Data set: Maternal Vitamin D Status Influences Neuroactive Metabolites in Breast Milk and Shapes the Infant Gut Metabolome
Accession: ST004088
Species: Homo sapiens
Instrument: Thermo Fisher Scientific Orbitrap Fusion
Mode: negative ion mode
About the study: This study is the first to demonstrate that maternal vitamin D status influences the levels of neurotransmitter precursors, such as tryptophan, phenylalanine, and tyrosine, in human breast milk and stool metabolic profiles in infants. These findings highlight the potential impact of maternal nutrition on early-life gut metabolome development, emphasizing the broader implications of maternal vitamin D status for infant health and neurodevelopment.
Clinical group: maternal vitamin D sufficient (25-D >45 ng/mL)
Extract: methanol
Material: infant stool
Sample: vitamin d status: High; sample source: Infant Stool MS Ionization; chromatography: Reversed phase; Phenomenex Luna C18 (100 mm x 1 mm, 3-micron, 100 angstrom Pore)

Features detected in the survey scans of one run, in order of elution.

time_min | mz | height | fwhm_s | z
36.30 | 645.350 | 6.8e4 | 25 | -
36.30 | 362.956 | 4.0e4 | 18 | -
36.30 | 302.617 | 2.5e4 | 46 | -
36.32 | 117.019 | 9.9e4 | 10 | -
36.32 | 144.067 | 8.5e4 | 15 | -
36.34 | 129.056 | 4.8e4 | 9 | -
36.36 | 145.051 | 4.1e4 | 11 | -
36.40 | 102.949 | 2.8e4 | 29 | -
36.41 | 145.051 | 4.2e4 | 7 | -
36.42 | 192.929 | 2.8e4 | 4 | -
36.43 | 362.958 | 2.4e4 | 5 | -
36.48 | 369.174 | 2.5e4 | 26 | -
36.49 | 112.986 | 6.8e4 | 3 | -
36.49 | 261.851 | 3.8e4 | 105 | -
36.50 | 145.051 | 4.1e4 | 5 | 1
36.50 | 173.082 | 2.1e4 | 51 | -
36.51 | 144.067 | 8.6e4 | 5 | -
36.51 | 453.786 | 2.3e4 | 64 | -
36.51 | 443.174 | 2.1e4 | 30 | 1
36.52 | 529.284 | 7.7e4 | 39 | -
36.53 | 131.071 | 5.2e4 | 42 | -
36.53 | 305.860 | 3.0e4 | 94 | -
36.53 | 467.211 | 8.0e4 | 37 | 1
36.53 | 112.986 | 7.3e4 | 4 | -
36.53 | 285.908 | 2.5e4 | 102 | -
36.54 | 530.288 | 2.2e4 | 36 | -
36.56 | 206.973 | 5.6e4 | 121 | -
36.56 | 112.985 | 7.4e4 | 3 | -
36.56 | 129.056 | 6.2e4 | 12 | -
36.57 | 178.978 | 2.5e4 | 108 | -
36.58 | 429.195 | 6.6e4 | 40 | -
36.58 | 362.956 | 2.8e4 | 19 | -
36.58 | 192.929 | 2.6e4 | 11 | -
36.59 | 117.019 | 9.2e4 | 13 | -
36.59 | 144.067 | 7.7e4 | 2 | -
36.59 | 239.903 | 3.8e4 | 101 | -
36.59 | 303.913 | 2.0e4 | 113 | -
36.60 | 145.051 | 3.8e4 | 4 | -
36.61 | 129.056 | 6.4e4 | 4 | -
36.64 | 144.067 | 8.5e4 | 11 | -
36.64 | 131.071 | 5.5e4 | 7 | -
36.64 | 101.941 | 3.5e4 | 64 | -
36.65 | 117.019 | 1.0e5 | 3 | -
36.65 | 129.056 | 6.3e4 | 3 | -
36.67 | 145.051 | 4.6e4 | 2 | -
36.67 | 350.858 | 4.3e4 | 92 | -
36.67 | 131.071 | 5.9e4 | 4 | -
36.70 | 145.051 | 4.4e4 | 3 | -
36.70 | 192.929 | 2.7e4 | 5 | -
36.70 | 413.200 | 1.0e5 | 34 | -
36.71 | 117.019 | 9.3e4 | 2 | -
36.71 | 498.784 | 7.3e4 | 90 | -
36.72 | 112.985 | 7.6e4 | 4 | -
36.73 | 129.056 | 6.7e4 | 3 | -
36.74 | 500.784 | 2.1e4 | 90 | -
36.77 | 414.203 | 2.3e4 | 34 | -
36.79 | 131.071 | 6.2e4 | 4 | -
36.79 | 145.051 | 4.2e4 | 7 | -
36.79 | 236.926 | 4.1e4 | 105 | -
36.79 | 123.946 | 2.2e4 | 170 | -
36.79 | 362.956 | 2.1e4 | 12 | -
36.80 | 144.067 | 7.9e4 | 4 | -
36.81 | 117.019 | 9.3e4 | 10 | -
36.81 | 192.929 | 2.3e4 | 12 | -
36.84 | 131.071 | 6.3e4 | 3 | -
36.86 | 131.035 | 2.5e4 | 149 | -
36.86 | 112.986 | 7.8e4 | 6 | -
36.89 | 236.929 | 8.8e4 | 106 | -
36.92 | 144.067 | 8.3e4 | 5 | -
36.93 | 112.985 | 7.0e4 | 3 | -
36.93 | 615.711 | 2.1e4 | 61 | -
36.96 | 237.930 | 3.8e4 | 104 | -
36.96 | 209.834 | 2.1e4 | 8 | -
36.96 | 420.841 | 2.6e4 | 94 | -
36.97 | 145.051 | 4.7e4 | 11 | -
36.99 | 240.057 | 2.6e4 | 68 | -
36.99 | 143.935 | 2.0e4 | 103 | -
37.00 | 469.781 | 5.1e4 | 78 | -
37.04 | 144.067 | 8.7e4 | 6 | -
37.07 | 112.986 | 7.3e4 | 6 | -
37.08 | 131.071 | 8.5e4 | 15 | -
37.11 | 146.939 | 1.2e5 | 7 | -
37.11 | 144.992 | 2.5e4 | 149 | -
37.13 | 144.067 | 8.5e4 | 3 | -
37.13 | 169.993 | 2.7e4 | 111 | -
37.13 | 427.179 | 2.4e4 | 38 | -
37.13 | 192.929 | 2.2e4 | 37 | -
37.15 | 144.067 | 9.7e4 | 6 | -
37.16 | 202.072 | 2.4e4 | 4 | -
37.21 | 145.051 | 4.4e4 | 4 | -
37.22 | 101.941 | 3.2e4 | 19 | -
37.27 | 289.937 | 2.7e4 | 124 | -
37.28 | 197.808 | 7.1e4 | 11 | -
37.29 | 125.873 | 2.9e4 | 36 | -
37.29 | 145.051 | 4.8e4 | 3 | -
37.31 | 169.993 | 2.8e4 | 49 | -
37.33 | 125.873 | 2.9e4 | 7 | -
37.35 | 131.071 | 8.6e4 | 15 | -
37.36 | 144.067 | 8.1e4 | 4 | -
37.39 | 112.986 | 7.5e4 | 3 | -
37.44 | 146.939 | 9.2e4 | 13 | -
37.45 | 117.019 | 9.3e4 | 47 | -
37.45 | 131.071 | 8.9e4 | 11 | -
37.45 | 144.067 | 8.5e4 | 2 | -
37.46 | 117.056 | 2.7e4 | 61 | -
37.47 | 112.986 | 7.1e4 | 4 | -
37.48 | 144.067 | 8.8e4 | 4 | -
37.51 | 195.811 | 8.7e4 | 2 | -
37.53 | 145.051 | 4.6e4 | 4 | 1
37.53 | 184.984 | 2.7e4 | 211 | -
37.54 | 207.837 | 1.0e5 | 18 | -
37.57 | 131.071 | 9.1e4 | 4 | -
37.57 | 125.873 | 4.4e4 | 8 | -
37.57 | 145.051 | 4.2e4 | 2 | -
37.58 | 342.824 | 5.5e4 | 44 | -
37.59 | 145.051 | 4.3e4 | 6 | -
37.59 | 297.827 | 3.6e4 | 84 | -
37.60 | 117.056 | 2.7e4 | 3 | -
37.60 | 135.902 | 4.2e4 | 36 | -
37.60 | 197.902 | 2.4e4 | 16 | -
37.61 | 332.796 | 2.1e4 | 11 | -
37.62 | 160.842 | 5.8e4 | 5 | -
37.63 | 144.067 | 8.2e4 | 5 | -
37.63 | 125.873 | 5.3e4 | 5 | -
37.63 | 180.900 | 3.4e4 | 105 | -
37.63 | 314.735 | 2.3e4 | 8 | -
37.63 | 215.868 | 1.3e5 | 46 | 1
37.63 | 160.842 | 6.7e4 | 2 | -
37.63 | 209.834 | 6.5e4 | 11 | -
37.63 | 201.802 | 3.8e4 | 8 | -
37.63 | 127.870 | 3.2e4 | 22 | -
37.63 | 193.816 | 2.2e4 | 7 | -
37.64 | 115.040 | 2.2e4 | 62 | -
37.65 | 162.839 | 6.0e4 | 10 | -
37.66 | 157.863 | 2.3e4 | 15 | -
37.68 | 125.873 | 4.9e4 | 6 | -
37.69 | 185.082 | 2.5e4 | 105 | 1
37.72 | 144.067 | 8.7e4 | 5 | -
37.73 | 131.071 | 9.8e4 | 9 | -
37.76 | 117.019 | 9.2e4 | 17 | -
37.76 | 145.051 | 4.5e4 | 5 | -
37.76 | 112.986 | 7.0e4 | 5 | -
37.81 | 144.067 | 8.3e4 | 2 | -
37.81 | 146.939 | 8.9e4 | 24 | -
37.84 | 121.029 | 2.7e4 | 81 | -
37.85 | 144.067 | 9.0e4 | 4 | -
37.85 | 112.986 | 7.2e4 | 6 | -
37.85 | 242.887 | 2.0e4 | 21 | -
37.86 | 129.056 | 1.0e5 | 71 | -
37.87 | 144.992 | 2.3e4 | 5 | -
37.90 | 144.067 | 9.1e4 | 9 | -
37.90 | 214.880 | 5.6e4 | 11 | -
37.90 | 115.004 | 3.2e4 | 12 | -
37.91 | 131.071 | 9.5e4 | 11 | -
37.91 | 115.040 | 2.2e4 | 11 | -
37.92 | 269.907 | 2.9e4 | 9 | -
37.92 | 224.909 | 2.4e4 | 10 | -
37.93 | 243.899 | 5.7e4 | 7 | -
37.93 | 369.843 | 4.2e4 | 12 | -
37.93 | 207.919 | 3.1e4 | 13 | -
37.93 | 245.895 | 2.1e4 | 6 | -
37.93 | 324.846 | 3.0e4 | 12 | -
37.96 | 129.056 | 9.9e4 | 2 | -
37.96 | 112.986 | 6.8e4 | 6 | -
37.96 | 157.051 | 2.5e4 | 237 | -
37.97 | 117.056 | 3.4e4 | 22 | -
37.97 | 145.051 | 4.3e4 | 6 | -
37.98 | 115.004 | 4.9e4 | 6 | -
38.01 | 162.982 | 4.4e4 | 200 | -
38.01 | 131.071 | 9.7e4 | 8 | -
38.01 | 121.029 | 2.9e4 | 9 | -
38.02 | 112.985 | 6.8e4 | 4 | -
38.02 | 202.071 | 2.0e4 | 5 | -
38.07 | 129.056 | 1.1e5 | 11 | -
38.07 | 117.019 | 8.5e4 | 12 | -
38.07 | 144.067 | 8.5e4 | 4 | -
38.07 | 112.985 | 6.7e4 | 2 | -
38.12 | 187.098 | 4.6e4 | 197 | -
38.12 | 135.971 | 2.9e4 | 25 | -
38.12 | 169.993 | 2.8e4 | 14 | -
38.12 | 202.072 | 2.1e4 | 6 | -
38.13 | 145.051 | 4.5e4 | 7 | -
38.16 | 112.986 | 7.0e4 | 8 | -
38.18 | 129.056 | 1.1e5 | 4 | -
38.18 | 144.067 | 8.7e4 | 5 | -
38.19 | 131.071 | 1.0e5 | 3 | -
38.19 | 121.029 | 2.9e4 | 4 | -
38.19 | 116.035 | 2.4e4 | 228 | -
38.20 | 144.067 | 8.5e4 | 3 | -
38.23 | 115.040 | 2.4e4 | 22 | -
38.23 | 146.939 | 8.7e4 | 13 | -
38.25 | 116.929 | 1.3e5 | 4 | -
38.26 | 129.056 | 9.9e4 | 3 | -
38.26 | 121.029 | 3.1e4 | 3 | -
38.27 | 135.971 | 3.2e4 | 8 | -
38.29 | 207.931 | 1.3e5 | 19 | -
38.32 | 116.928 | 1.4e5 | 3 | -
38.32 | 145.051 | 4.8e4 | 2 | -
38.32 | 202.072 | 2.1e4 | 9 | -
38.35 | 112.986 | 7.3e4 | 17 | -
38.35 | 145.051 | 4.3e4 | 2 | -
38.37 | 144.067 | 8.2e4 | 5 | -
38.40 | 117.056 | 3.9e4 | 27 | -
38.42 | 121.029 | 3.0e4 | 9 | -
38.42 | 115.040 | 2.5e4 | 14 | -
38.44 | 145.051 | 4.4e4 | 11 | -
38.45 | 135.971 | 4.7e4 | 10 | -
38.46 | 129.056 | 1.1e5 | 13 | -
38.47 | 146.939 | 9.0e4 | 52 | -
38.47 | 131.071 | 1.1e5 | 7 | -
38.47 | 144.067 | 8.5e4 | 3 | -
38.47 | 117.019 | 7.8e4 | 4 | -
38.50 | 117.056 | 3.8e4 | 5 | -
38.53 | 116.928 | 1.3e5 | 9 | -
38.54 | 117.019 | 7.9e4 | 12 | -
38.54 | 115.040 | 2.6e4 | 6 | -
38.55 | 135.971 | 8.1e4 | 3 | -
38.55 | 117.056 | 3.0e4 | 4 | -
38.57 | 144.067 | 8.4e4 | 6 | -
38.57 | 145.051 | 4.3e4 | 11 | -
38.58 | 135.971 | 1.0e5 | 2 | -
38.58 | 121.029 | 3.3e4 | 7 | -
38.60 | 129.056 | 1.1e5 | 5 | -
38.61 | 207.931 | 1.1e5 | 12 | -
38.61 | 117.056 | 3.2e4 | 2 | -
38.63 | 112.985 | 7.1e4 | 5 | -
38.66 | 144.992 | 2.4e4 | 69 | -
38.67 | 129.056 | 1.1e5 | 2 | -
38.68 | 145.931 | 1.4e5 | 4 | -
38.69 | 116.928 | 1.3e5 | 8 | -
38.70 | 144.067 | 8.8e4 | 7 | -
38.72 | 131.071 | 1.0e5 | 20 | -
38.72 | 117.056 | 3.4e4 | 4 | -
38.73 | 144.067 | 8.3e4 | 4 | -
38.73 | 121.029 | 3.0e4 | 3 | -
38.73 | 115.040 | 2.5e4 | 8 | -
38.73 | 117.019 | 8.1e4 | 5 | -
38.77 | 129.056 | 1.1e5 | 6 | -
38.78 | 207.931 | 1.1e5 | 17 | -
38.79 | 135.971 | 9.5e4 | 6 | -
38.79 | 145.051 | 4.3e4 | 9 | -
38.79 | 112.986 | 7.6e4 | 9 | -
38.79 | 174.956 | 5.5e4 | 100 | -
38.83 | 129.056 | 1.1e5 | 4 | -
38.86 | 116.928 | 1.3e5 | 6 | -
38.86 | 112.986 | 7.1e4 | 6 | -
38.89 | 145.931 | 1.3e5 | 6 | -
38.90 | 115.040 | 2.6e4 | 21 | -
38.91 | 131.035 | 2.4e4 | 76 | -
38.93 | 129.056 | 1.2e5 | 8 | -
38.94 | 117.019 | 7.9e4 | 10 | -
38.94 | 145.051 | 4.3e4 | 16 | -
38.94 | 131.071 | 1.1e5 | 14 | -
38.95 | 112.986 | 7.3e4 | 2 | -
38.97 | 171.066 | 2.5e4 | 201 | 1
38.98 | 112.986 | 6.9e4 | 2 | -
38.98 | 174.956 | 5.1e4 | 8 | -
38.99 | 116.928 | 1.2e5 | 5 | -
39.00 | 121.029 | 3.5e4 | 14 | -
39.01 | 129.056 | 1.0e5 | 4 | -
39.04 | 206.973 | 3.7e4 | 38 | -
39.04 | 117.056 | 3.7e4 | 3 | -
39.05 | 116.929 | 1.1e5 | 3 | -
39.06 | 145.931 | 1.2e5 | 8 | -
39.06 | 112.986 | 8.3e4 | 5 | -
39.08 | 190.928 | 1.3e5 | 4 | -
39.08 | 131.071 | 1.0e5 | 6 | -
39.09 | 144.067 | 8.2e4 | 4 | -
39.11 | 190.928 | 1.3e5 | 3 | -
39.12 | 129.056 | 1.0e5 | 8 | -
39.13 | 112.985 | 1.1e5 | 2 | -
39.14 | 177.040 | 3.5e4 | 36 | -
39.14 | 121.029 | 3.3e4 | 6 | -
39.14 | 131.035 | 2.3e4 | 12 | -
39.15 | 116.928 | 1.2e5 | 6 | -
39.15 | 131.071 | 1.0e5 | 6 | -
39.15 | 116.035 | 2.0e4 | 11 | -
39.17 | 145.051 | 4.5e4 | 9 | -
39.17 | 117.056 | 3.5e4 | 3 | 1
39.18 | 190.928 | 1.4e5 | 12 | -
39.18 | 144.067 | 8.0e4 | 16 | -
39.20 | 112.986 | 1.1e5 | 11 | -
39.20 | 117.019 | 7.8e4 | 5 | -
39.21 | 145.931 | 1.1e5 | 6 | -
39.21 | 129.056 | 1.1e5 | 7 | -
39.23 | 202.071 | 2.4e4 | 2 | -
39.23 | 145.931 | 1.2e5 | 3 | -
39.27 | 116.929 | 1.1e5 | 2 | -
39.29 | 131.071 | 1.0e5 | 13 | -
39.30 | 202.084 | 3.1e4 | 2 | -
39.33 | 145.051 | 4.3e4 | 5 | -
39.33 | 117.056 | 3.6e4 | 11 | -
39.34 | 121.029 | 3.7e4 | 13 | -
39.37 | 145.051 | 4.4e4 | 2 | -
39.38 | 129.056 | 1.1e5 | 5 | -
39.41 | 145.051 | 4.4e4 | 5 | -
39.42 | 117.056 | 3.6e4 | 3 | 1
39.43 | 145.931 | 9.7e4 | 6 | -
39.43 | 112.985 | 6.9e4 | 3 | -
39.44 | 144.067 | 8.0e4 | 5 | -
39.44 | 121.029 | 3.6e4 | 2 | -
39.46 | 121.029 | 3.9e4 | 2 | -
